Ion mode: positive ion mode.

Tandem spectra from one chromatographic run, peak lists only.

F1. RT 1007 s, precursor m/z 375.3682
107.9682 (0.255)
118.0853 (0.175)
135.0891 (0.165)
136.9798 (0.156)
140.0661 (0.109)
180.0442 (0.137)
183.2091 (0.274)
186.8864 (0.137)
206.1010 (0.137)
253.2101 (1.000)
254.2155 (0.118)
255.2148 (0.127)
279.0940 (0.137)
293.1718 (0.109)
321.1995 (0.127)
341.0730 (0.132)
355.1475 (0.109)
357.0570 (0.123)
357.0946 (0.109)
357.1457 (0.604)
358.1516 (0.184)
373.1235 (0.175)

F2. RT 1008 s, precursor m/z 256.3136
100.0741 (0.373)
105.0690 (0.387)
106.0773 (0.307)
109.0957 (0.453)
114.0547 (0.160)
129.9838 (0.426)
144.1660 (1.000)
144.1790 (0.720)
153.0769 (0.173)
160.1145 (0.267)
163.1447 (0.280)
191.0254 (0.466)
195.0580 (0.320)
198.1273 (0.293)
198.1704 (0.307)
205.1198 (0.413)
206.1142 (0.227)
209.0807 (0.360)
211.0598 (0.387)
229.0411 (0.280)
241.1706 (0.320)
254.0764 (0.227)

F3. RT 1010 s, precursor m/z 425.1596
106.9502 (0.025)
158.9658 (0.032)
196.9863 (0.022)
239.1485 (0.036)
261.1327 (0.022)
355.1542 (0.134)
357.1479 (1.000)
357.1887 (0.084)
358.1527 (0.142)
359.1393 (0.046)
375.1552 (0.083)
375.1760 (0.039)
385.1691 (0.042)
387.1353 (0.023)
398.1675 (0.032)
399.1785 (0.037)

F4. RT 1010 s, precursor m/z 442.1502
123.1218 (0.030)
318.0221 (0.030)
347.3142 (0.126)
355.1598 (0.053)
357.1003 (0.055)
357.1452 (1.000)
357.1878 (0.038)
357.2016 (0.042)
358.1522 (0.245)
358.1788 (0.032)
359.1407 (0.080)
373.1008 (0.034)
373.1215 (0.598)
373.1478 (0.096)
373.1733 (0.032)
374.1198 (0.159)
375.1145 (0.038)
375.1293 (0.045)
375.1560 (0.083)
391.1199 (0.040)
398.1772 (0.106)
401.1483 (0.032)

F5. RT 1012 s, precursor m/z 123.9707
77.0367 (0.087)
82.9379 (0.052)
106.0639 (0.214)
121.9728 (0.119)
122.0929 (1.000)
122.1199 (0.214)

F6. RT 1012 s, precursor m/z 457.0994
121.0649 (0.087)
133.0630 (0.114)
168.0716 (0.096)
233.0877 (0.099)
271.1114 (0.087)
308.0553 (0.087)
345.0027 (0.087)
345.2160 (0.105)
357.1412 (0.280)
357.1539 (0.257)
357.2060 (0.114)
358.1396 (0.105)
373.1180 (1.000)
374.1143 (0.125)
374.1293 (0.155)
375.1276 (0.090)
375.1539 (0.137)
385.1830 (0.085)
389.0850 (0.155)
390.0988 (0.093)
391.0858 (0.134)
414.2661 (0.096)

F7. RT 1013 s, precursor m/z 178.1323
73.0390 (0.038)
78.0545 (0.034)
91.0540 (1.000)
92.0605 (0.046)
105.0706 (0.047)
119.0480 (0.626)
119.0715 (0.089)
120.0497 (0.044)
120.0631 (0.026)
133.0613 (0.031)
145.0871 (0.051)
147.1114 (0.027)
156.1204 (0.043)
161.1992 (0.034)
164.0356 (0.031)
176.0894 (0.036)

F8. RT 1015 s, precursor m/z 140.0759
76.9306 (0.074)
78.9347 (0.096)
88.0025 (0.080)
92.9469 (0.096)
96.9717 (0.135)
97.0091 (0.199)
97.0226 (0.103)
97.0679 (0.066)
104.0157 (0.090)
107.0096 (0.085)
111.0261 (0.082)
112.9672 (0.167)
114.0449 (0.090)
114.9557 (0.072)
115.9647 (0.241)
116.9714 (1.000)
117.9447 (0.212)
118.9665 (0.133)
121.0380 (0.072)
130.9857 (0.074)
133.9758 (0.077)
135.9572 (0.191)

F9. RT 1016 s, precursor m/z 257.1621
84.9595 (1.000)
102.9678 (0.539)
116.9717 (0.734)
140.9522 (0.325)
148.9591 (0.432)
155.9743 (0.829)
158.9691 (0.408)
176.9836 (0.456)
179.0222 (0.740)
194.9939 (0.290)
204.9782 (0.284)
218.0374 (0.266)
220.8814 (0.816)
228.8940 (0.408)
230.8668 (0.278)
233.8942 (0.456)
234.9617 (0.657)
235.8842 (0.320)
246.9026 (0.278)
250.8722 (0.296)
251.8836 (0.456)
251.9130 (0.562)

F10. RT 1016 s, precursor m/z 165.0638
78.9986 (0.090)
84.9588 (1.000)
102.9490 (0.156)
102.9715 (0.142)
105.9796 (0.101)
107.0467 (0.290)
115.9672 (0.209)
116.9734 (0.101)
117.0595 (0.090)
117.9806 (0.099)
118.9654 (0.348)
119.9525 (0.093)
120.9649 (0.136)
121.9636 (0.145)
134.9628 (0.099)
135.9721 (0.249)
148.9647 (0.336)
150.9529 (0.194)
152.9552 (0.487)
153.9649 (0.156)
158.9728 (0.186)
162.0076 (0.223)

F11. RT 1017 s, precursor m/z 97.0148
72.9357 (0.220)
74.9350 (0.231)
76.9333 (0.308)
84.9449 (0.297)
86.9773 (0.242)
87.0030 (1.000)
88.9522 (0.616)
90.9520 (0.319)

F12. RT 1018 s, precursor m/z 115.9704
72.9461 (0.263)
76.9317 (0.474)
82.9253 (0.237)
88.9372 (0.518)
90.9520 (0.324)
92.9463 (0.368)
92.9616 (0.246)
96.9698 (0.675)
99.0080 (0.263)
100.0098 (0.316)
102.0083 (0.298)
102.9474 (0.246)
103.9423 (0.211)
105.0374 (1.000)
105.9276 (0.290)
107.9491 (0.246)
109.9560 (0.254)
110.9890 (0.219)
111.9684 (0.281)
111.9895 (0.228)
112.9669 (0.640)
114.0449 (0.316)

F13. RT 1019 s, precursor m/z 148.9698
80.9480 (0.042)
83.9307 (0.043)
88.9543 (0.043)
95.9490 (0.054)
99.0111 (0.056)
105.0345 (0.130)
107.0349 (0.062)
109.0669 (0.069)
115.9650 (0.154)
116.9784 (0.091)
117.9340 (0.040)
117.9583 (0.074)
118.9675 (0.118)
119.9538 (0.092)
122.1047 (0.054)
123.9634 (1.000)
123.9765 (0.190)
128.9509 (0.056)
130.9770 (0.047)
132.9483 (0.054)
137.9742 (0.047)
146.9870 (0.049)

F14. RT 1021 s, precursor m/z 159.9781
99.9501 (0.222)
107.9491 (0.236)
108.9582 (0.236)
114.9829 (0.486)
118.9402 (0.201)
118.9665 (0.382)
123.1201 (0.229)
126.1707 (0.215)
126.9630 (0.229)
128.9491 (0.201)
131.8439 (0.222)
132.9580 (0.347)
133.0048 (0.292)
136.9507 (0.826)
136.9626 (0.354)
137.9509 (0.250)
146.9759 (0.236)
146.9944 (0.215)
148.9613 (1.000)
148.9854 (0.424)
149.9846 (0.306)
150.9567 (0.528)

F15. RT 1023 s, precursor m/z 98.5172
72.9370 (0.158)
86.0177 (0.211)
87.0044 (1.000)
90.9486 (0.696)
92.9483 (0.181)
94.0199 (0.152)
96.0097 (0.760)
97.0093 (0.485)

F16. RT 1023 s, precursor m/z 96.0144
80.9397 (0.216)
87.0173 (0.274)
89.9387 (1.000)

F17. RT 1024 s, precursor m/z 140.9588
72.9343 (0.149)
83.9282 (0.480)
84.9392 (0.156)
89.0380 (0.143)
89.9373 (0.584)
97.0076 (0.188)
98.0067 (0.169)
99.9485 (0.182)
101.9416 (0.273)
102.9474 (0.149)
113.9638 (0.448)
113.9744 (0.305)
116.9686 (0.286)
117.9542 (0.338)
118.9412 (1.000)
119.9526 (0.772)
126.9698 (0.182)
129.9523 (0.182)
130.9644 (0.318)
131.9685 (0.500)
133.9829 (0.227)
136.9529 (0.857)

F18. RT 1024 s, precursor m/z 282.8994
90.9475 (0.231)
180.9779 (0.175)
191.1355 (0.154)
197.8950 (0.197)
208.8813 (0.577)
224.8796 (0.346)
225.8758 (0.158)
226.8936 (1.000)
229.8804 (0.184)
231.8969 (0.820)
232.9020 (0.226)
236.8831 (0.624)
237.8680 (0.209)
237.8829 (0.222)
240.8925 (0.145)
241.9153 (0.235)
247.8913 (0.214)
252.9041 (0.150)
254.8896 (0.321)
257.8972 (0.273)
259.8914 (0.410)
261.9026 (0.167)

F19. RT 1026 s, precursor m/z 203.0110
84.9634 (0.380)
102.9444 (0.341)
113.9649 (0.469)
114.9573 (0.475)
116.9608 (0.318)
118.9430 (0.782)
118.9679 (0.268)
128.9518 (0.324)
131.9753 (0.788)
132.9848 (0.369)
133.9702 (0.268)
136.9562 (0.492)
141.9565 (0.436)
142.9634 (0.302)
148.9599 (0.274)
148.9796 (0.307)
149.9842 (0.452)
150.9580 (0.531)
154.9644 (0.274)
159.9688 (1.000)
162.9714 (0.413)
178.9802 (0.285)

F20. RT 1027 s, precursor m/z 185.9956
90.9024 (0.149)
90.9455 (0.256)
115.9587 (0.279)
116.9505 (0.437)
116.9719 (0.591)
117.9800 (0.256)
119.9621 (0.274)
124.1106 (0.153)
128.9500 (0.219)
132.9589 (0.214)
132.9684 (0.242)
135.9605 (0.144)
135.9694 (0.223)
148.9610 (1.000)
148.9870 (0.307)
150.9561 (0.567)
150.9704 (0.358)
152.9557 (0.144)
159.9724 (0.144)
161.9717 (0.228)
163.9552 (0.153)
177.9776 (0.144)

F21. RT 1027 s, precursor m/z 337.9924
177.9771 (0.144)
180.8866 (0.155)
197.8833 (0.130)
198.8581 (0.139)
208.8826 (0.173)
213.8848 (0.153)
215.9037 (0.306)
218.8669 (0.187)
226.8958 (0.218)
253.8790 (0.209)
254.8440 (0.220)
254.9005 (0.130)
256.8800 (0.153)
272.8524 (1.000)
272.8744 (0.121)
272.8969 (0.171)
274.8546 (0.182)
278.9175 (0.146)
294.9096 (0.164)
295.8731 (0.137)
296.9281 (0.146)
298.8659 (0.148)

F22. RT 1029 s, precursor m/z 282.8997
108.9135 (0.258)
137.9491 (0.250)
162.9695 (0.461)
177.9898 (0.312)
179.0197 (0.320)
206.8863 (0.258)
208.8815 (0.547)
209.8916 (0.367)
219.8927 (0.258)
224.8757 (0.328)
226.8967 (0.852)
229.9037 (0.438)
231.8992 (0.797)
236.8751 (0.375)
239.0515 (0.266)
249.9101 (1.000)
250.9109 (0.547)
259.8920 (0.945)
259.9256 (0.445)
260.8922 (0.461)
261.8900 (0.328)
280.8860 (0.375)

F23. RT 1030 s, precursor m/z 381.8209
162.8770 (0.135)
209.8829 (0.160)
210.8851 (0.234)
214.8741 (0.152)
215.9018 (0.484)
224.8732 (0.365)
225.8799 (0.188)
226.8938 (1.000)
227.8963 (0.234)
241.8748 (0.135)
254.8920 (0.287)
277.0110 (0.168)
283.8117 (0.135)
287.7582 (0.143)
294.9001 (0.205)
296.8105 (0.152)
296.9014 (0.234)
296.9346 (0.152)
297.9246 (0.217)
298.8807 (0.172)
318.8802 (0.209)
358.3743 (0.135)

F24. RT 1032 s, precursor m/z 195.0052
85.9453 (0.068)
96.9352 (0.075)
102.9466 (0.145)
106.0741 (0.083)
107.0489 (1.000)
110.0652 (0.085)
119.9608 (0.073)
124.9990 (0.073)
125.9662 (0.062)
131.9658 (0.100)
132.9500 (0.068)
133.9421 (0.073)
134.9841 (0.062)
135.0435 (0.857)
138.0569 (0.073)
140.9507 (0.130)
141.9731 (0.068)
142.9689 (0.073)
149.9589 (0.280)
158.9741 (0.132)
163.9337 (0.070)
166.9897 (0.070)

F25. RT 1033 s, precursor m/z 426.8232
197.8860 (0.216)
215.8949 (0.216)
226.8820 (0.394)
226.8935 (0.343)
238.9171 (0.225)
253.8764 (0.221)
254.8875 (0.253)
274.8998 (0.221)
287.8093 (0.211)
287.8413 (0.235)
291.8296 (0.211)
296.8096 (0.202)
297.8121 (0.249)
301.8143 (0.418)
318.7779 (0.207)
319.8145 (0.202)
324.8222 (0.221)
330.8057 (0.394)
336.7997 (1.000)
354.8089 (0.404)
381.8033 (0.225)
401.8145 (0.362)

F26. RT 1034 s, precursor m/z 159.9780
89.9619 (0.252)
96.9744 (0.183)
100.9519 (0.226)
100.9642 (0.270)
102.9505 (0.270)
114.9836 (0.252)
115.9557 (0.217)
116.9535 (0.313)
118.9419 (0.252)
118.9536 (0.287)
124.8947 (0.217)
124.9768 (0.261)
130.9787 (0.270)
130.9962 (0.235)
131.9765 (0.635)
132.9974 (0.478)
136.9547 (1.000)
148.9777 (0.296)
148.9893 (0.730)
149.9865 (0.504)
150.9686 (0.296)
151.9653 (0.278)

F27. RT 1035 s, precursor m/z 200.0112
84.9586 (0.215)
89.9635 (0.094)
100.9678 (0.213)
106.9802 (0.093)
107.9498 (0.114)
113.9645 (0.430)
114.9839 (0.122)
115.9786 (0.100)
118.9424 (0.196)
120.9565 (0.124)
131.9736 (0.572)
131.9898 (0.110)
132.9930 (0.212)
136.9544 (0.154)
141.9586 (0.336)
144.9567 (0.101)
148.9765 (0.248)
148.9889 (0.138)
159.9702 (1.000)
176.9855 (0.100)
177.9521 (0.112)
177.9778 (0.161)

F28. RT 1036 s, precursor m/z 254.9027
113.9620 (0.208)
115.0016 (0.176)
115.9623 (0.176)
129.9750 (0.195)
131.9705 (0.390)
151.9804 (0.182)
157.9793 (0.182)
158.9583 (0.195)
174.9887 (1.000)
175.0631 (0.182)
175.9818 (0.195)
181.9863 (0.201)
185.0701 (0.195)
186.9387 (0.208)
193.0114 (0.384)
197.1245 (0.189)
213.9216 (0.271)
219.0083 (0.208)
223.8878 (0.182)
226.8905 (0.308)
232.1048 (0.233)
247.8875 (0.226)

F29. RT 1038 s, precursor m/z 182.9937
84.9604 (0.161)
89.9358 (0.087)
97.9684 (0.145)
106.9399 (0.082)
106.9620 (0.079)
107.9507 (0.079)
113.9634 (1.000)
114.9619 (0.090)
114.9803 (0.079)
116.9692 (0.235)
116.9790 (0.164)
117.9763 (0.161)
130.9656 (0.221)
131.9723 (0.331)
135.9559 (0.112)
141.9583 (0.188)
143.9554 (0.082)
148.9611 (0.213)
148.9814 (0.104)
159.9693 (0.686)
177.9714 (0.131)
179.9887 (0.096)

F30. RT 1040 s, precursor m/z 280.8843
107.9503 (0.149)
118.9425 (0.513)
135.9454 (0.661)
136.9504 (0.569)
149.0214 (0.830)
149.0359 (0.237)
150.0235 (0.154)
153.9551 (1.000)
154.9590 (0.313)
159.9743 (0.268)
176.9843 (0.496)
177.9858 (0.212)
178.9989 (0.670)
195.9953 (0.288)
196.0022 (0.194)
201.0424 (0.194)
205.0137 (0.306)
219.0525 (0.212)
226.8922 (0.183)
238.0472 (0.201)
257.8737 (0.154)
279.0905 (0.891)

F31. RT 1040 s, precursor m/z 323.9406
90.9491 (0.203)
180.8893 (0.535)
187.1480 (0.203)
197.8798 (0.355)
198.8984 (0.390)
208.8859 (0.576)
214.8960 (0.297)
215.9006 (0.744)
225.9010 (0.285)
226.8932 (1.000)
227.8949 (0.424)
233.8876 (0.244)
238.9151 (0.192)
251.8851 (0.291)
252.8716 (0.331)
253.8768 (0.238)
254.8864 (0.698)
254.8930 (0.424)
271.8728 (0.343)
272.9317 (0.198)
274.8546 (0.198)
281.8602 (0.209)

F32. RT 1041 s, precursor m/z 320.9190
177.8853 (0.069)
180.8904 (0.103)
197.8892 (0.093)
198.8979 (0.153)
208.8798 (0.121)
208.9047 (0.087)
213.8857 (0.176)
215.9007 (0.348)
216.9020 (0.062)
224.8952 (0.122)
226.8911 (1.000)
232.8889 (0.073)
236.8725 (0.091)
252.8970 (0.086)
253.8799 (0.094)
254.8889 (0.327)
256.8880 (0.098)
262.8944 (0.068)
268.9065 (0.067)
280.8611 (0.080)
296.8786 (0.083)
298.8787 (0.085)

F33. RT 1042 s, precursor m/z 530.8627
208.8825 (0.282)
215.9044 (0.352)
226.8967 (0.584)
285.8148 (0.444)
298.8150 (0.331)
301.8130 (0.500)
302.8177 (0.338)
314.8142 (0.465)
326.8067 (0.549)
336.8004 (0.930)
354.8162 (0.416)
358.7961 (0.394)
381.8081 (0.408)
408.7846 (0.331)
426.7927 (0.768)
444.8141 (0.437)
471.8174 (0.331)
486.7254 (0.282)
487.7872 (0.338)
489.8030 (1.000)
507.8042 (0.655)
521.8765 (0.282)

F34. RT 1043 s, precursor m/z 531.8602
226.8936 (0.490)
285.8142 (0.181)
301.8028 (0.285)
314.8238 (0.273)
330.8120 (0.659)
330.8319 (0.181)
332.8237 (0.173)
336.7938 (0.410)
354.7927 (0.241)
368.8143 (0.205)
381.8027 (0.361)
426.7982 (0.301)
444.8029 (0.329)
446.8133 (0.333)
471.7777 (0.361)
471.8041 (0.321)
485.8234 (0.377)
487.8101 (0.201)
489.8085 (1.000)
507.7989 (0.329)
507.8242 (0.209)
512.8083 (0.173)

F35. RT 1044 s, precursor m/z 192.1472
89.0452 (0.099)
90.9097 (0.099)
92.8996 (0.099)
96.9367 (0.108)
105.0753 (0.117)
105.0879 (0.170)
106.0757 (0.121)
107.0491 (0.121)
108.9998 (0.117)
120.9555 (0.130)
121.9665 (0.314)
125.0008 (0.103)
133.0662 (0.345)
134.0662 (0.130)
135.0437 (1.000)
136.9512 (0.144)
152.9860 (0.175)
153.9570 (0.090)
154.0045 (0.112)
164.9879 (0.126)
171.9738 (0.103)
188.9218 (0.126)

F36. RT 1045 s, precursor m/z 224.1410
79.0530 (0.113)
82.0286 (0.071)
91.0537 (0.327)
92.0620 (0.067)
93.0703 (0.314)
97.0078 (0.109)
102.9490 (0.119)
103.0561 (0.109)
117.9539 (0.071)
120.0547 (0.058)
121.0662 (0.325)
121.0782 (0.107)
122.0404 (0.079)
132.0778 (0.060)
145.0595 (0.083)
149.9599 (0.085)
152.9785 (0.067)
165.0558 (1.000)
166.0626 (0.071)
197.8874 (0.085)
201.8639 (0.085)
222.1136 (0.115)

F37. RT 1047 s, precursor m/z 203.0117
100.9687 (0.468)
108.9582 (0.227)
113.9649 (0.461)
114.9606 (0.201)
114.9852 (0.357)
117.9607 (0.364)
118.9456 (0.396)
125.0008 (0.208)
128.9474 (0.273)
131.9746 (0.500)
132.9931 (0.591)
134.9727 (0.279)
136.9534 (1.000)
141.9567 (0.325)
150.9780 (0.208)
159.0085 (0.208)
159.9704 (0.292)
159.9848 (0.247)
162.9675 (0.487)
164.9839 (0.227)
176.9852 (0.318)
180.9789 (0.325)

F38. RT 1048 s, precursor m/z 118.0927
72.9370 (0.289)
72.9579 (0.205)
74.9284 (0.265)
83.9391 (0.205)
89.9968 (0.133)
99.9195 (0.121)
99.9470 (0.771)
106.9429 (0.687)
107.0111 (0.253)
113.9667 (1.000)
113.9861 (0.289)

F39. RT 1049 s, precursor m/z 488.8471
158.9718 (0.469)
262.9094 (0.469)
265.9089 (0.531)
280.9152 (0.500)
282.9124 (0.500)
285.8316 (0.578)
296.8096 (0.562)
298.8157 (0.516)
300.8250 (0.672)
301.8321 (0.656)
304.8172 (0.734)
308.8150 (1.000)
313.8017 (0.781)
327.1557 (0.531)
340.7903 (0.500)
363.8344 (0.562)
365.8432 (0.578)
408.8098 (0.500)
418.7963 (0.641)
428.7955 (0.688)
444.8030 (0.625)
458.7859 (0.531)

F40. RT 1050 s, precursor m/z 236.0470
116.9646 (0.070)
117.9566 (0.102)
118.9422 (0.109)
125.0048 (0.197)
135.9422 (0.251)
141.9603 (0.063)
148.9880 (0.135)
153.9562 (0.102)
153.9817 (0.065)
155.9728 (0.105)
158.9701 (0.181)
158.9853 (0.105)
160.9747 (0.088)
162.9678 (0.072)
176.9830 (1.000)
177.9831 (0.137)
177.9929 (0.114)
190.9893 (0.077)
194.9868 (0.093)
194.9905 (0.125)
194.9992 (0.132)
219.9245 (0.068)

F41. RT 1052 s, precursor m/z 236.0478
106.9937 (0.116)
108.9566 (0.135)
118.9459 (0.183)
125.0096 (0.263)
135.9480 (0.371)
143.0128 (0.112)
148.9883 (0.263)
149.0207 (0.112)
151.9634 (0.131)
153.9575 (0.506)
158.9733 (0.442)
158.9892 (0.131)
165.0626 (0.127)
174.9962 (0.112)
176.9829 (1.000)
177.9840 (0.139)
178.9735 (0.112)
178.9988 (0.359)
193.0244 (0.614)
193.9841 (0.199)
194.9951 (0.331)
215.0640 (0.112)

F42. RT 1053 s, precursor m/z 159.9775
89.9377 (0.324)
90.9564 (0.172)
98.9699 (0.199)
98.9836 (0.225)
100.9535 (0.205)
105.0706 (0.245)
106.9969 (0.219)
113.9578 (0.397)
118.9369 (0.377)
125.0008 (0.192)
129.9628 (0.219)
130.9787 (0.212)
132.9695 (0.199)
136.9521 (1.000)
136.9906 (0.179)
140.9935 (0.172)
148.9572 (0.172)
148.9777 (0.225)
148.9871 (0.258)
149.9857 (0.483)
150.9686 (0.159)
154.9901 (0.172)

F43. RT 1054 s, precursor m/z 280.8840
118.9438 (0.183)
135.9468 (0.202)
136.9510 (0.354)
144.9507 (0.067)
144.9591 (0.066)
148.9851 (0.084)
148.9906 (0.082)
149.0228 (1.000)
150.0260 (0.073)
153.9540 (0.460)
154.9559 (0.126)
159.9828 (0.078)
162.9681 (0.099)
176.9827 (0.129)
177.9868 (0.141)
178.9986 (0.547)
196.0013 (0.139)
205.0202 (0.152)
219.0559 (0.087)
220.0615 (0.076)
238.0522 (0.142)
279.0933 (0.548)

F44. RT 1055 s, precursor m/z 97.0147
70.6516 (0.240)
87.0058 (1.000)
87.0387 (0.400)
88.1016 (0.560)

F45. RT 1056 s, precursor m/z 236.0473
106.9912 (0.081)
108.9572 (0.151)
118.9436 (0.058)
125.0016 (0.062)
130.9751 (0.082)
152.9945 (0.075)
153.9531 (0.102)
158.9660 (0.104)
158.9750 (0.075)
161.1351 (0.048)
162.9657 (0.082)
167.9704 (0.048)
176.9851 (1.000)
177.0107 (0.101)
177.8755 (0.052)
177.9773 (0.098)
178.9996 (0.061)
193.0279 (0.108)
194.9922 (0.228)
207.8805 (0.049)
219.0358 (0.062)
225.0943 (0.052)

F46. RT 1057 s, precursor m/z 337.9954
165.9390 (0.277)
178.9203 (0.328)
191.9999 (0.269)
197.8914 (0.437)
208.8908 (0.277)
214.8926 (0.546)
215.8954 (0.286)
225.9149 (0.269)
226.8912 (0.428)
228.9914 (0.361)
237.8845 (0.269)
250.8827 (0.260)
254.8852 (1.000)
259.8899 (0.286)
266.9684 (0.269)
272.8483 (0.269)
274.8530 (0.428)
276.8800 (0.336)
280.8665 (0.286)
280.9080 (0.571)
295.9146 (0.941)
298.8607 (0.294)

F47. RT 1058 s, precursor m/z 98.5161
87.0044 (0.838)
90.9389 (0.351)
96.0090 (1.000)

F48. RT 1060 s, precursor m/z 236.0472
90.9453 (0.336)
97.0112 (0.195)
106.9906 (0.226)
116.9403 (0.137)
116.9602 (0.133)
125.0017 (0.243)
125.9610 (0.133)
132.9942 (0.137)
135.9659 (0.142)
136.9521 (0.252)
154.9634 (0.239)
158.9718 (0.239)
162.9709 (0.257)
174.9896 (0.230)
175.0196 (0.270)
176.9775 (1.000)
176.9855 (0.867)
177.0001 (0.150)
190.9967 (0.208)
194.9995 (0.186)
197.0084 (0.146)
213.8825 (0.137)

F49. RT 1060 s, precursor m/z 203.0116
88.9716 (0.199)
90.9476 (0.241)
91.0557 (0.248)
100.9706 (0.354)
102.9613 (0.390)
113.9652 (0.333)
114.9852 (0.199)
117.9672 (0.220)
118.9439 (1.000)
132.9712 (0.220)
132.9964 (0.319)
136.9527 (0.511)
148.9770 (0.376)
148.9892 (0.560)
154.9615 (0.213)
159.9595 (0.362)
159.9688 (0.787)
160.9738 (0.383)
161.0107 (0.241)
176.9866 (0.688)
181.9781 (0.220)
187.0706 (0.220)

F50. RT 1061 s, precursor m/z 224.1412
77.0407 (0.117)
89.0467 (0.094)
91.0519 (0.457)
93.0700 (0.898)
94.0793 (0.113)
119.0521 (0.277)
121.0632 (0.438)
122.0667 (0.188)
132.9553 (0.137)
133.9776 (0.105)
135.0499 (0.098)
136.0801 (0.145)
148.9665 (0.109)
149.0207 (0.098)
149.1085 (0.129)
161.9639 (0.117)
162.9691 (0.164)
165.0534 (1.000)
166.0562 (0.289)
167.0570 (0.105)
173.9932 (0.109)
195.9613 (0.102)

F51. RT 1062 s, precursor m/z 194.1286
79.0571 (0.162)
93.0354 (0.142)
97.0362 (0.132)
103.0577 (0.152)
105.0471 (0.107)
105.0706 (0.142)
107.0485 (0.269)
108.0525 (0.249)
110.0844 (0.122)
113.9714 (0.127)
114.9573 (0.132)
118.9553 (0.091)
125.0008 (0.162)
134.0679 (0.137)
134.9592 (0.096)
135.0455 (1.000)
135.0619 (0.208)
135.8980 (0.147)
136.9315 (0.122)
138.0695 (0.193)
151.9370 (0.112)
173.0334 (0.142)

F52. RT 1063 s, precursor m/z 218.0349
100.9673 (0.090)
114.9820 (0.166)
118.9429 (0.121)
130.9777 (0.234)
132.9931 (0.218)
133.0127 (0.090)
133.9916 (0.121)
134.9712 (0.132)
135.9438 (0.098)
136.9538 (0.194)
146.9751 (0.119)
148.9879 (0.318)
153.9538 (0.197)
154.9640 (0.135)
158.9749 (0.148)
158.9837 (0.101)
159.9704 (0.137)
162.9668 (0.148)
176.9837 (1.000)
177.9908 (0.091)
179.0002 (0.088)
194.9937 (0.142)

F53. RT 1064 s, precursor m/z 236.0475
111.9247 (0.086)
116.9486 (0.086)
117.9573 (0.083)
118.9486 (0.097)
123.9444 (0.152)
124.9997 (0.318)
131.9782 (0.106)
132.9934 (0.166)
136.9512 (0.160)
148.9908 (0.086)
152.9983 (0.163)
153.9610 (0.132)
158.9718 (0.160)
176.9839 (1.000)
177.0122 (0.086)
188.9253 (0.149)
191.0022 (0.120)
193.0258 (0.092)
193.0568 (0.163)
194.9927 (0.224)
196.0449 (0.109)
201.1402 (0.089)

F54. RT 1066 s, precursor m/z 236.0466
90.9472 (0.139)
103.0546 (0.085)
113.9403 (0.098)
125.0029 (0.481)
125.9593 (0.087)
127.9740 (0.085)
132.9935 (0.105)
133.9474 (0.080)
135.9480 (0.175)
135.9716 (0.131)
147.9891 (0.093)
152.9974 (0.082)
154.9623 (0.108)
158.9699 (0.123)
165.0370 (0.082)
174.9902 (0.149)
175.0124 (0.080)
175.0327 (0.090)
175.9777 (0.085)
176.9886 (1.000)
177.9796 (0.136)
193.0258 (0.080)

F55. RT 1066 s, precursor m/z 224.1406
90.9491 (0.089)
91.0498 (0.175)
91.0578 (0.162)
92.0546 (0.099)
93.0703 (0.468)
94.0764 (0.153)
102.0516 (0.096)
103.0515 (0.080)
116.9800 (0.089)
119.0498 (0.166)
120.0514 (0.086)
121.0644 (0.334)
121.0784 (0.089)
135.0446 (0.092)
136.9534 (0.162)
139.9701 (0.089)
163.0567 (0.115)
165.0557 (1.000)
166.0494 (0.111)
167.9981 (0.099)
178.1205 (0.108)
222.1413 (0.086)

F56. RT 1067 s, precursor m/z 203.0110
72.9383 (0.256)
82.0245 (0.282)
84.9627 (0.385)
87.0444 (0.248)
90.9478 (0.444)
113.9632 (0.273)
118.9418 (0.376)
118.9584 (0.436)
118.9805 (0.573)
125.0025 (0.256)
131.9716 (0.308)
131.9803 (0.376)
132.9941 (1.000)
134.9841 (0.256)
142.9597 (0.308)
152.9822 (0.265)
159.9639 (0.624)
160.9660 (0.299)
168.9559 (0.265)
174.0204 (0.479)
176.9885 (0.273)
181.9492 (0.256)

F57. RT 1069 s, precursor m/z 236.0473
89.9445 (0.090)
100.9689 (0.115)
106.9904 (0.165)
113.9714 (0.093)
117.9589 (0.097)
125.0030 (0.321)
134.9556 (0.090)
135.9440 (0.109)
135.9694 (0.100)
136.9509 (0.259)
142.0406 (0.097)
143.0147 (0.097)
144.0950 (0.100)
154.0463 (0.106)
158.9741 (0.523)
162.9671 (0.193)
176.9817 (1.000)
177.0089 (0.168)
177.9959 (0.093)
193.0234 (0.168)
194.9973 (0.146)
213.8870 (0.097)

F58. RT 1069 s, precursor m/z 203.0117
84.9562 (0.229)
90.9461 (0.200)
107.9475 (0.236)
108.9566 (0.264)
113.9667 (0.371)
114.9672 (0.200)
118.9419 (0.843)
120.9579 (0.393)
122.0827 (0.250)
128.9491 (0.200)
131.0050 (0.243)
131.9769 (1.000)
136.9516 (0.493)
137.9562 (0.221)
148.9899 (0.921)
149.9753 (0.200)
154.9625 (0.407)
159.9675 (0.614)
160.9738 (0.279)
162.9688 (0.271)
175.9676 (0.214)
180.9779 (0.214)

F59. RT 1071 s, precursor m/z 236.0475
72.9370 (0.156)
83.9321 (0.146)
90.9476 (0.151)
100.9656 (0.210)
114.9852 (0.161)
115.0525 (0.156)
125.0017 (0.717)
130.9770 (0.161)
132.9942 (0.283)
135.9674 (0.263)
144.9653 (0.288)
153.9540 (0.268)
162.9688 (0.234)
163.0001 (0.176)
175.0286 (0.161)
176.9806 (1.000)
177.0060 (0.600)
179.9025 (0.161)
193.0362 (0.239)
194.9977 (0.542)
203.0030 (0.185)
204.0053 (0.151)

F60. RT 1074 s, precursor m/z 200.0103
72.9383 (0.101)
84.9568 (0.255)
88.9635 (0.167)
112.9864 (0.108)
113.9658 (0.343)
113.9685 (0.258)
130.9751 (0.147)
131.9762 (0.274)
131.9986 (0.114)
132.9536 (0.177)
133.9545 (0.098)
141.9658 (0.111)
146.9615 (0.127)
146.9963 (0.098)
148.9740 (0.193)
148.9927 (0.098)
150.9912 (0.098)
155.9923 (0.105)
159.9684 (1.000)
176.9844 (0.258)
177.9857 (0.118)
183.0100 (0.105)

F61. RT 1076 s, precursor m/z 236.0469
106.9921 (0.236)
114.9819 (0.106)
118.9394 (0.197)
125.0021 (0.386)
132.9937 (0.201)
133.9669 (0.114)
134.9805 (0.114)
135.9460 (0.169)
136.9519 (0.193)
153.9580 (0.185)
154.9634 (0.106)
162.9668 (0.126)
172.9629 (0.106)
175.0145 (0.106)
176.9838 (1.000)
183.0141 (0.122)
187.9615 (0.126)
193.0365 (0.205)
194.0352 (0.114)
194.9917 (0.260)
216.9291 (0.130)
221.0133 (0.102)

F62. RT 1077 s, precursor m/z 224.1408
91.0530 (1.000)
91.0674 (0.180)
93.0684 (0.545)
103.0468 (0.154)
103.0701 (0.148)
105.0322 (0.302)
119.0421 (0.138)
121.0641 (0.942)
132.9889 (0.138)
136.0475 (0.243)
139.9846 (0.143)
151.0759 (0.143)
152.9993 (0.127)
156.9957 (0.143)
165.0487 (0.799)
165.0560 (0.958)
165.0743 (0.328)
166.0570 (0.254)
197.0256 (0.185)
202.9659 (0.154)
212.9634 (0.127)
222.1161 (0.127)

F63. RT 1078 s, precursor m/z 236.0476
90.9482 (0.259)
106.9684 (0.172)
124.9443 (0.207)
125.0015 (0.649)
135.9418 (0.178)
135.9498 (0.190)
143.0131 (0.374)
148.9927 (0.328)
152.9982 (0.316)
153.9543 (0.270)
158.9724 (0.419)
159.2074 (0.172)
163.1799 (0.184)
163.9709 (0.167)
165.0311 (0.167)
165.9764 (0.224)
175.0186 (0.247)
176.9839 (1.000)
177.0047 (0.172)
188.9344 (0.167)
193.0266 (0.385)
194.9951 (0.402)
